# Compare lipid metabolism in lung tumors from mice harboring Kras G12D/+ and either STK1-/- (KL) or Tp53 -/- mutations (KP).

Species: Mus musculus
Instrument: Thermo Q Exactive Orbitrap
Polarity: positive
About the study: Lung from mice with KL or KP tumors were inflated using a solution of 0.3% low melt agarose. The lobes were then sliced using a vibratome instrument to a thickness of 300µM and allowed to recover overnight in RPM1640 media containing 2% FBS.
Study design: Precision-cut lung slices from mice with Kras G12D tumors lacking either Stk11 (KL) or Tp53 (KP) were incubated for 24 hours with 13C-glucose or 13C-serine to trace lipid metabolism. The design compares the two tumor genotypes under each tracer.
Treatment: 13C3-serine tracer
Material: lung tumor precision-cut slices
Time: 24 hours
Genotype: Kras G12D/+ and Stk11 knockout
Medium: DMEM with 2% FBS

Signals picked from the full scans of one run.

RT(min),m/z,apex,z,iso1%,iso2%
10.46,874.543,5.6e6,1,53,-
10.46,971.779,4.8e6,1,64,24
10.46,857.516,4.1e6,1,55,-
10.46,851.521,2.4e6,1,46,15
10.46,877.795,1.4e6,1,65,-
10.46,948.559,1.0e6,1,50,-
10.46,856.777,9.3e5,-,-,-
10.46,869.534,8.9e5,-,-,-
10.47,692.522,1.4e6,1,33,-
10.47,887.563,1.3e6,1,33,27
10.48,924.559,2.4e6,1,54,-
10.48,907.532,1.3e6,1,65,20
10.49,1225.741,1.0e6,1,72,-
10.49,642.530,7.7e5,-,-,-
10.50,884.543,4.4e6,1,53,-
10.50,695.502,1.5e6,1,52,-
10.50,833.517,1.5e6,1,53,-
10.51,1461.961,9.8e5,1,85,-
10.51,778.522,9.0e5,-,-,-
10.51,594.448,8.4e5,1,36,-
10.52,717.467,7.6e6,1,42,8
10.52,1411.946,4.1e6,1,82,37
10.52,876.559,2.9e6,1,50,-
10.52,1439.979,2.2e6,1,87,-
10.52,859.533,2.1e6,-,-,-
10.52,733.442,8.2e5,-,-,-
10.53,780.516,1.7e6,1,44,-
10.53,827.522,1.2e6,1,49,24
10.53,777.583,9.2e5,1,22,-
10.53,754.533,9.2e5,1,45,-
10.53,669.637,7.0e5,-,-,-
10.53,1406.991,1.2e6,1,90,46
10.54,860.543,6.3e6,1,50,18
10.54,671.503,3.7e6,1,49,11
10.54,843.516,2.5e6,1,50,-
10.54,804.552,7.8e5,1,48,-
10.55,1503.995,1.3e6,1,102,36
10.55,1370.970,8.8e5,1,77,36
10.56,759.495,6.3e6,1,46,-
10.56,769.501,5.4e6,1,46,-
10.56,817.498,1.6e6,1,46,-
10.56,808.585,7.1e5,-,-,-
10.57,795.517,8.4e6,1,50,-
10.57,647.503,4.9e6,1,46,10
10.57,819.517,2.4e6,1,52,-
10.57,510.487,8.1e5,-,-,-
10.57,831.498,7.7e5,1,34,-
10.58,826.543,7.3e6,1,47,15
10.58,836.543,6.8e6,1,54,-
10.58,680.522,2.5e6,1,40,11
10.58,750.527,1.8e6,1,47,-
10.58,566.454,1.7e6,1,34,-
10.58,623.385,1.6e6,1,45,-
10.58,668.633,1.6e6,-,-,-
10.58,733.501,1.0e6,-,-,-
10.59,561.487,3.9e6,1,40,7
10.59,1487.976,6.8e5,1,91,-
10.60,711.495,6.1e6,1,22,-
10.60,729.506,5.1e6,1,47,11
10.60,747.516,4.3e6,1,48,-
10.60,793.498,3.8e6,1,36,-
10.60,720.517,3.3e6,1,33,-
10.60,800.580,2.0e6,1,51,-
10.60,754.509,1.6e6,-,-,-
10.60,708.480,7.9e5,1,54,-
10.60,764.542,1.3e6,-,-,-
10.60,642.436,8.5e5,1,43,-
10.62,1492.010,7.3e6,1,81,55
10.62,774.563,6.6e6,1,49,10
10.62,1415.979,2.7e6,1,91,44
10.62,1509.037,1.7e6,1,78,36
10.62,1513.991,1.3e6,1,106,-
10.62,1530.010,9.4e5,1,103,74
10.62,661.527,9.4e5,1,43,-
10.63,1463.976,6.2e6,1,83,53
10.63,780.551,2.7e6,1,47,-
10.63,762.506,1.7e6,1,67,-
10.63,735.563,1.0e6,1,45,-
10.64,1420.984,2.4e6,1,78,41
10.64,784.584,1.2e6,1,57,-
10.64,759.457,1.2e6,1,37,-
10.64,1454.991,6.9e5,1,90,-
10.65,1459.022,6.3e6,1,81,39
10.65,734.496,5.6e6,-,-,-
10.65,685.479,1.1e6,1,45,-
10.66,1396.984,2.2e6,1,63,32
10.66,592.470,7.1e5,-,-,-
10.67,759.516,7.2e5,-,-,-
10.67,1766.058,4.0e6,1,110,72
10.67,735.499,3.6e6,1,30,-
10.67,1621.053,2.2e6,1,101,54
10.67,587.503,1.9e6,-,-,-
10.67,1783.086,1.2e6,1,135,67
10.67,703.490,7.6e5,-,-,-
10.67,625.422,7.0e5,1,35,-
10.68,822.563,6.8e6,1,47,12
10.68,821.532,6.6e6,1,44,17
10.68,608.464,5.1e6,1,31,-
10.68,905.514,2.9e6,1,51,21
10.68,776.543,1.5e6,1,47,-
10.68,904.570,1.1e6,-,-,-
10.68,884.805,7.3e5,-,-,-
10.69,1556.026,3.3e6,1,76,-
10.69,732.516,1.0e6,1,45,-
10.69,778.523,8.6e5,-,-,-
10.69,691.537,7.9e5,1,50,-
10.69,752.543,7.9e5,-,-,-
10.70,664.490,8.1e6,1,37,-
10.70,1580.026,3.2e6,1,109,-
10.70,1759.085,1.3e6,1,90,69
10.70,1735.085,1.3e6,1,120,-
10.70,764.522,7.8e5,-,-,-
10.70,1597.051,7.7e5,1,80,-
10.70,588.505,7.5e5,-,-,-
10.71,1742.058,4.2e6,1,108,57
10.71,782.569,2.2e6,1,54,-
10.71,583.507,1.5e6,-,-,-
10.71,798.536,1.2e6,-,-,-
10.71,800.543,9.2e5,1,54,-
10.71,880.571,8.8e5,-,-,-
10.71,627.515,7.9e5,-,-,-
10.71,611.503,6.9e5,-,-,-
10.72,737.509,6.6e6,-,-,-
10.72,755.521,6.3e6,1,42,14
10.72,1718.058,4.9e6,1,115,54
10.72,750.506,4.2e6,1,58,-
10.72,779.522,4.1e6,1,47,18
10.72,773.532,4.1e6,1,40,14
10.72,1694.058,3.0e6,1,99,59
10.72,790.560,2.8e6,1,58,-
10.72,555.292,2.1e6,1,29,-
10.72,1430.836,2.1e6,1,64,29
10.72,874.785,1.7e6,-,-,-
10.72,843.537,1.6e6,1,51,-
10.72,857.514,1.6e6,1,50,-
10.72,818.532,1.3e6,1,41,-
10.72,699.543,1.0e6,-,-,-
10.72,734.569,9.0e5,-,-,-
10.72,826.595,8.8e5,-,-,-
10.72,952.832,7.9e5,-,-,-
10.72,906.793,6.8e5,-,-,-
10.73,888.574,1.6e6,1,46,-
10.73,634.480,1.5e6,1,46,-
10.73,853.538,1.3e6,1,83,-
10.73,923.779,1.3e6,-,-,-
10.73,920.769,1.2e6,1,82,-
10.73,569.218,1.1e6,-,-,-
10.73,1670.056,1.0e6,1,131,101
10.73,870.753,8.8e5,-,-,-
10.73,907.797,8.3e5,1,71,82
10.73,871.548,8.2e5,-,-,-
10.73,605.477,8.1e5,1,45,-
10.73,666.496,7.9e5,-,-,-
10.74,1516.009,3.9e6,1,95,-
10.74,881.514,2.6e6,1,53,-
10.74,930.790,9.5e5,1,79,-
10.74,602.512,3.1e6,-,-,-
10.74,688.490,2.9e6,1,58,-
10.74,1654.042,2.7e6,1,92,-
10.74,709.501,2.3e6,1,55,-
10.74,794.532,2.1e6,-,-,-
10.74,770.532,1.8e6,-,-,-
10.74,1678.040,1.8e6,1,80,-
10.74,1184.770,1.7e6,1,68,-
10.74,802.596,9.8e5,-,-,-
10.74,666.530,7.2e5,-,-,-
10.74,1424.003,7.1e5,-,-,-
10.75,808.512,8.1e6,1,77,-
10.75,1468.010,3.4e6,1,88,41
10.75,726.527,3.2e6,1,41,-
10.75,817.498,3.1e6,-,-,-
10.75,767.595,7.2e5,-,-,-
10.76,1590.026,5.1e6,1,88,55
10.76,1504.010,7.4e5,1,77,-
10.76,758.568,7.3e5,-,-,-
10.77,787.522,7.2e6,-,-,-
10.77,1566.025,5.7e6,1,94,54
10.77,1607.046,5.5e6,1,80,-
10.77,512.467,5.4e6,1,40,-
10.77,1630.042,4.3e6,1,114,-
10.77,1582.039,3.0e6,1,112,69
10.77,1456.010,1.2e6,1,91,55
10.77,1486.038,1.0e6,-,-,-
10.77,1555.021,1.0e6,-,-,-
10.77,1599.067,9.0e5,-,-,-
10.77,892.568,7.0e5,-,-,-
10.78,926.575,5.7e6,1,60,-
10.78,909.548,3.6e6,1,56,22
10.78,647.422,2.7e6,1,40,-
10.78,818.502,1.3e6,-,-,-
10.78,1647.069,1.2e6,1,86,-
10.78,1624.072,8.4e5,1,99,-
10.79,1559.053,5.5e6,1,112,48
10.79,728.512,2.5e6,-,-,-
10.79,729.505,2.1e6,-,-,-
10.79,1564.009,1.4e6,1,76,-
10.79,778.558,1.0e6,1,78,-
10.79,636.496,8.2e5,-,-,-
10.79,824.543,7.0e5,-,-,-
10.80,763.522,5.1e6,-,-,-
10.80,1609.060,2.8e6,1,53,22
10.80,1558.032,1.6e6,-,-,-
10.80,762.518,1.2e6,-,-,-
10.80,753.505,1.1e6,-,-,-
10.80,1531.020,1.1e6,1,92,78
10.80,868.569,1.1e6,-,-,-
10.80,1244.755,9.1e5,-,-,-
10.80,1508.029,7.4e5,1,110,102
10.80,705.516,7.2e5,-,-,-
10.81,1474.019,2.4e6,-,-,-
10.81,809.543,1.0e6,-,-,-
10.81,778.507,8.4e5,-,-,-
10.81,1535.053,4.9e6,1,113,55
10.81,1449.016,3.8e6,1,83,-
10.81,1656.055,2.7e6,1,80,-
10.81,687.543,1.2e6,-,-,-
10.82,1649.083,1.4e6,-,-,-
10.82,774.525,1.4e6,-,-,-
10.82,1680.054,1.1e6,1,85,-
10.82,1470.049,8.2e5,-,-,-
10.83,687.495,1.7e6,1,40,-
10.83,723.517,1.2e6,1,43,-
10.83,785.473,8.8e5,-,-,-
10.83,850.595,7.5e5,-,-,-
10.84,769.498,6.5e6,1,45,-
10.84,1632.056,4.7e6,1,86,53
10.84,1473.015,2.4e6,-,-,-
10.84,1540.007,1.3e6,1,140,-
10.84,730.508,1.3e6,-,-,-
10.85,1650.087,1.4e6,1,48,-
10.85,806.566,1.4e6,1,70,-
10.85,1673.081,7.9e5,1,78,-
10.85,754.508,6.9e5,-,-,-
10.86,798.564,6.2e6,1,51,-
10.86,862.552,5.8e6,-,-,-
10.86,761.514,3.4e6,-,-,-
10.86,880.581,2.3e6,-,-,-
10.86,793.498,2.2e6,1,51,-
10.86,785.542,1.8e6,1,51,23
10.86,806.532,1.7e6,1,54,-
10.86,1451.022,1.3e6,-,-,-
10.86,586.519,9.1e5,1,57,-
10.86,768.517,8.1e5,-,-,-
10.86,705.505,7.9e5,-,-,-
10.86,740.521,7.5e5,-,-,-
10.86,744.517,6.7e5,-,-,-
10.87,538.482,3.0e6,1,34,-
10.87,1243.751,1.6e6,-,-,-
10.87,911.583,1.5e6,-,-,-
10.87,761.543,1.0e6,1,37,-
10.87,1354.975,8.3e5,1,74,-
10.87,738.563,7.4e5,-,-,-
10.87,826.595,1.3e6,1,55,-
10.88,862.625,3.0e6,1,62,19
10.88,907.530,1.2e6,1,47,-
10.88,774.711,8.2e5,1,72,-
10.89,760.512,5.0e6,-,-,-
10.89,510.488,4.3e6,1,42,-
10.89,910.579,1.9e6,-,-,-
10.89,844.614,1.6e6,1,40,-
10.89,920.770,1.2e6,-,-,-
10.89,725.559,1.1e6,-,-,-
10.89,512.504,1.1e6,-,-,-
10.89,929.816,8.4e5,-,-,-
10.89,533.355,8.0e5,2,76,-
10.89,842.590,7.7e5,-,-,-
10.90,1244.785,3.3e6,1,75,35
10.90,1209.746,2.4e6,1,71,-
10.90,782.532,2.3e6,1,58,-
10.90,928.835,2.2e6,-,-,-
10.90,758.533,1.6e6,1,60,-
10.90,566.418,1.4e6,1,41,-
10.90,864.558,1.2e6,1,51,-
10.90,848.579,1.0e6,1,52,-
10.90,847.828,9.9e5,1,47,50
10.90,524.350,7.5e5,-,-,-
10.90,1482.026,6.9e5,1,101,-
10.91,690.506,8.2e6,1,41,12
10.91,903.811,7.7e6,1,52,20
10.91,879.578,6.9e6,-,-,-
10.91,821.532,4.8e6,1,48,-
10.91,800.522,3.5e6,1,52,15
10.91,735.517,3.2e6,1,40,-
10.91,612.592,3.2e6,1,54,-
10.91,1249.739,1.6e6,1,70,35
10.91,950.817,1.1e6,1,63,-
10.91,826.728,9.0e5,-,-,-
10.91,880.774,8.9e5,-,-,-
10.91,531.462,8.0e5,-,-,-
10.91,862.785,7.6e5,1,67,-
10.91,912.595,7.5e5,1,48,-
10.91,871.757,6.8e5,-,-,-
10.91,1006.668,6.8e5,1,65,-
10.92,568.535,8.2e6,1,38,9
10.92,752.543,5.3e6,1,77,-
10.92,927.811,4.9e6,-,-,-
10.92,896.767,3.1e6,-,-,-
10.92,757.574,2.5e6,1,38,-
10.92,1024.677,2.2e6,1,55,23
10.92,1569.043,1.6e6,-,-,-
10.92,932.864,1.2e6,-,-,-
10.92,520.509,7.9e5,-,-,-
10.93,1545.044,2.7e6,1,147,108
10.93,863.554,1.7e6,-,-,-
10.93,953.830,8.2e5,1,68,-
10.93,873.764,7.6e5,-,-,-
10.94,714.505,5.1e6,1,54,-
10.94,713.511,4.8e6,-,-,-
10.94,830.772,2.1e6,-,-,-
10.94,1522.049,1.8e6,-,-,-
10.94,819.514,1.8e6,1,63,-
10.94,1594.057,1.6e6,-,-,-
10.94,929.837,1.5e6,1,51,-
10.94,1658.072,1.2e6,1,69,-
10.94,1499.031,1.1e6,1,88,-
10.94,1587.083,1.1e6,1,69,-
10.94,1449.071,7.7e5,-,-,-
10.94,1211.754,7.0e5,-,-,-
10.94,634.480,5.8e6,1,36,9
10.94,924.801,5.1e6,1,74,-
10.94,776.522,5.1e6,1,44,12
10.94,1570.056,4.2e6,1,83,44
10.94,749.532,3.7e6,1,41,-
10.94,731.521,3.4e6,1,41,-
10.94,928.811,2.4e6,-,-,-
10.94,834.527,2.2e6,-,-,-
10.94,824.580,1.9e6,1,56,-
10.94,754.548,1.2e6,1,28,-
10.94,1231.769,9.0e5,-,-,-
10.94,915.578,8.8e5,-,-,-
10.94,1563.083,8.7e5,1,111,-
10.95,811.532,4.8e6,-,-,-
10.95,828.558,3.9e6,1,42,13
10.95,637.518,2.1e6,1,43,-
10.95,911.563,1.5e6,1,48,-
10.95,1667.082,1.0e6,-,-,-
10.95,952.832,9.0e5,-,-,-
10.96,810.528,3.6e6,-,-,-
10.96,705.553,1.6e6,1,43,-
10.96,679.706,8.0e5,-,-,-
10.97,1475.031,5.6e6,1,82,44
10.97,928.591,2.4e6,1,60,-
10.97,1642.077,2.0e6,1,90,44
10.97,914.574,1.4e6,-,-,-
10.97,1616.062,8.8e5,-,-,-
10.97,1428.029,7.0e5,-,-,-
10.98,890.573,2.7e6,1,54,-
10.98,891.535,2.4e6,1,39,-
10.98,1548.060,2.1e6,1,55,-
10.98,1738.098,1.2e6,1,84,51
10.98,897.547,9.1e5,1,84,-
10.99,613.518,4.7e6,1,45,9
10.99,1425.016,3.8e6,1,95,-
10.99,873.547,2.1e6,1,65,-
10.99,1449.014,1.3e6,-,-,-
11.00,1406.023,1.6e6,1,118,52
11.00,1618.075,1.1e6,1,66,-
11.00,1431.024,1.1e6,-,-,-
11.00,1380.003,9.5e5,1,86,-
11.00,719.569,8.2e5,-,-,-
11.00,866.574,7.7e5,-,-,-
11.00,867.578,7.1e5,-,-,-
11.01,700.488,7.3e6,1,45,-
11.01,862.579,3.5e6,1,57,17
11.01,1592.062,3.4e6,1,100,53
11.01,1714.099,1.2e6,1,85,-
11.01,1459.038,1.1e6,-,-,-
11.01,1690.102,9.6e5,-,-,-
11.01,821.552,3.7e6,-,-,-
11.01,561.523,2.2e6,1,52,-
11.01,1523.053,1.8e6,1,79,43
11.01,867.536,1.2e6,1,49,-
11.01,832.548,7.5e5,-,-,-
11.02,1496.040,2.4e6,1,89,-
11.03,855.652,6.4e6,1,44,18
11.03,1470.025,1.9e6,1,79,-
11.03,686.510,1.6e6,-,-,-
11.03,664.491,9.4e5,-,-,-
11.03,687.494,8.7e5,-,-,-
11.03,1516.051,8.6e5,-,-,-
11.03,809.551,7.3e5,-,-,-
11.04,1463.053,4.8e6,1,69,34
11.04,820.548,4.2e6,-,-,-
11.04,1568.063,4.1e6,1,101,-
11.04,1352.995,1.2e6,1,63,-
11.04,1468.008,1.2e6,1,101,-
11.04,837.641,1.2e6,-,-,-
11.04,1063.688,9.0e5,-,-,-
11.04,705.506,7.4e5,-,-,-
11.05,799.567,1.6e6,-,-,-
11.05,588.533,9.5e5,-,-,-
11.06,1081.699,8.0e6,1,52,24
11.06,1560.058,6.1e6,1,103,50
11.06,745.498,5.7e6,1,43,-
11.06,808.547,1.3e6,-,-,-
11.06,792.574,1.1e6,-,-,-
11.06,1515.047,1.0e6,-,-,-
11.06,536.277,7.6e5,-,-,-
11.07,748.547,7.4e6,1,45,-
11.07,805.537,4.0e6,1,41,-
